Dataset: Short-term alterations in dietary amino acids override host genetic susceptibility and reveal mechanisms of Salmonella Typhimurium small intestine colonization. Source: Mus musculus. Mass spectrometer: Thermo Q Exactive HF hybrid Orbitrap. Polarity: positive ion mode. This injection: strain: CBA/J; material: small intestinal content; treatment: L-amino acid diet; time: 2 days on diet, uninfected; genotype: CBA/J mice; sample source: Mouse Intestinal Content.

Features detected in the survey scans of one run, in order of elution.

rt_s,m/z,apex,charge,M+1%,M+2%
100,266.033,6.5e5,1,11,-
101,100.076,3.2e6,-,-,-
101,503.315,6.8e5,-,-,-
104,97.040,2.0e6,-,-,-
104,250.038,2.8e6,1,9,-
105,74.096,3.3e6,-,-,-
105,97.040,2.6e6,-,-,-
106,622.431,6.0e5,-,-,-
107,74.096,3.6e6,-,-,-
107,92.037,7.5e5,1,7,-
108,415.357,4.4e5,1,34,-
108,165.055,9.3e5,1,12,-
108,640.405,8.7e5,-,-,-
108,626.426,8.6e5,1,37,-
108,86.824,8.0e5,-,-,-
108,200.092,5.6e5,1,11,-
108,345.665,4.9e5,-,-,-
109,86.823,1.6e6,-,-,-
109,346.292,6.0e5,-,-,-
109,591.389,5.3e5,1,43,-
109,130.159,3.4e6,1,11,-
109,280.048,2.3e6,1,11,6
109,160.097,9.1e5,-,-,-
109,183.065,9.1e5,1,13,-
109,259.165,4.4e5,-,-,-
109,130.159,3.5e6,1,10,-
109,92.037,8.2e5,-,-,-
109,534.346,5.9e5,1,34,-
109,244.154,4.6e5,-,-,-
110,401.341,6.2e5,1,34,-
110,484.363,4.9e5,-,-,-
110,100.076,3.0e6,1,5,-
110,267.134,4.7e5,-,-,-
110,526.149,4.5e5,1,31,-
110,612.410,1.8e6,1,42,8
110,234.149,1.1e6,-,-,-
110,100.076,2.9e6,1,6,-
111,565.360,1.0e6,1,16,-
111,456.332,7.1e5,1,35,-
111,382.259,5.5e5,1,22,-
